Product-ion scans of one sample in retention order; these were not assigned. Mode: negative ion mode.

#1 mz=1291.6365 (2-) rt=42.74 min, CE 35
strong (>30%): 1213.894 1261.914 1268.048 1270.982 1274.046 1274.797 1277.423
medium (5-30%): 638.442 651.501 962.515 963.501 1014.630 1030.252 1204.983 1214.725 1256.081 1258.800 1259.641 1262.750 1268.895 1271.769 1276.675 1532.844 1533.829 1602.776 1915.006 1926.857 1927.938

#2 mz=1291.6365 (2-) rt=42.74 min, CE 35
strong (>30%): 1204.776 1213.686 1258.870 1261.639 1267.694 1270.730 1273.605 1276.672
medium (5-30%): 638.564 651.532 749.378 962.498 963.515 1014.495 1029.678 1158.141 1198.799 1246.964 1252.895 1265.062 1274.361 1532.757 1584.800 1602.452 1603.074 1833.803 1913.854 1926.923

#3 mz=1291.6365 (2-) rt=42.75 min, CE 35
strong (>30%): 1030.182 1205.810 1214.159 1262.085 1268.414 1271.455 1274.136 1274.849 1277.416
medium (5-30%): 638.517 651.534 962.582 963.526 1014.607 1205.060 1214.889 1259.344 1260.315 1262.753 1265.296 1269.220 1272.326 1278.295 1533.849 1585.863 1603.746 1914.965 1927.760

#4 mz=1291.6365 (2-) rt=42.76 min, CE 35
strong (>30%): 1205.837 1214.576 1259.911 1262.521 1268.693 1269.301 1271.806 1274.938 1277.885
medium (5-30%): 638.448 651.475 652.532 962.573 963.570 1030.381 1031.182 1215.288 1257.302 1263.284 1275.891 1278.776 1533.381 1534.048 1534.722 1603.729 1915.025 1915.958 1928.741

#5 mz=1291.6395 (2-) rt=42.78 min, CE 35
strong (>30%): 1204.944 1261.922 1267.921 1270.909 1274.302 1276.928
medium (5-30%): 638.499 651.554 962.651 963.690 1014.570 1029.704 1195.969 1213.603 1214.218 1259.075 1265.403 1273.623 1532.806 1533.813 1584.908 1585.846 1602.871 1833.934 1913.874 1914.945 1926.926 1927.927

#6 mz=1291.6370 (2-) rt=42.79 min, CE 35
strong (>30%): 1029.579 1213.594 1261.622 1267.676 1270.713 1273.847 1276.689 1532.698
medium (5-30%): 638.564 651.465 944.527 962.566 1014.621 1020.497 1182.790 1192.822 1204.615 1252.589 1258.889 1262.481 1268.372 1584.661 1602.801 1833.999 1913.887 1926.874 1932.030 1949.049

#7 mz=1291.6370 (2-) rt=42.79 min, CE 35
strong (>30%): 1213.651 1214.436 1261.858 1268.032 1268.791 1271.064 1274.385 1277.019
medium (5-30%): 638.402 651.502 962.622 1029.789 1204.595 1205.216 1258.967 1259.625 1262.544 1265.605 1271.853 1273.635 1275.226 1277.724 1532.830 1533.832 1602.831 1603.857 1913.793 1926.977

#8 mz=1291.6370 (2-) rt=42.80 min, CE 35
strong (>30%): 1030.099 1205.738 1214.090 1214.904 1262.409 1268.154 1268.873 1271.196 1271.934 1274.164 1274.942 1277.182 1277.822
medium (5-30%): 638.520 651.373 652.520 962.645 963.513 1014.710 1196.352 1205.026 1259.132 1259.966 1533.784 1602.946 1603.781 1914.934 1927.893

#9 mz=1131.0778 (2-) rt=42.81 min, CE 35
strong (>30%): 1109.346 1989.337
medium (5-30%): 1012.570 1087.354 1143.500
weak (<5%): 1013.611 1056.178 1065.083 1078.080 1099.807 1100.460 1144.526

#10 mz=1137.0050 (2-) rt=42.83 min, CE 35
strong (>30%): 1066.298 1115.249
medium (5-30%): 965.299 974.211 987.289 996.224 1036.319 1044.329 1057.375 1079.360 1088.334 1093.670 1106.332 1107.103
weak (<5%): 903.550 952.318 983.178 1005.454 1014.224 1023.299 1027.648 1035.411 1045.298 1093.019 1100.278 1119.931 1122.032 1370.505

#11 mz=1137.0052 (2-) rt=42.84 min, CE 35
strong (>30%): 1115.069
medium (5-30%): 965.031 974.036 987.097 996.133 1035.745 1044.156 1066.085 1079.051 1088.108 1093.022 1106.364
weak (<5%): 943.081 951.988 983.496 1005.121 1014.140 1023.032 1027.399 1036.354 1057.230 1073.231 1079.817 1084.448 1088.881 1119.607 1122.090 1370.493

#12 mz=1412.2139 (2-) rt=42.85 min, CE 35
strong (>30%): 879.591 1388.518 1391.483 1394.568 1397.180 1397.830
medium (5-30%): 651.503 880.620 962.478 963.337 1014.583 1077.374 1085.909 1141.667 1150.316 1379.456 1382.221 1382.847 1395.234 1774.012 1774.983 1825.983 1827.052 1843.901 1845.029 1908.833 1926.804 1927.947

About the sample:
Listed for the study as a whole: food metagenome, blank sample
Instrument: LTQ-FT (Thermo Fisher Scientific)
Sample: food: Liquid milk; organism: food metagenome
Study: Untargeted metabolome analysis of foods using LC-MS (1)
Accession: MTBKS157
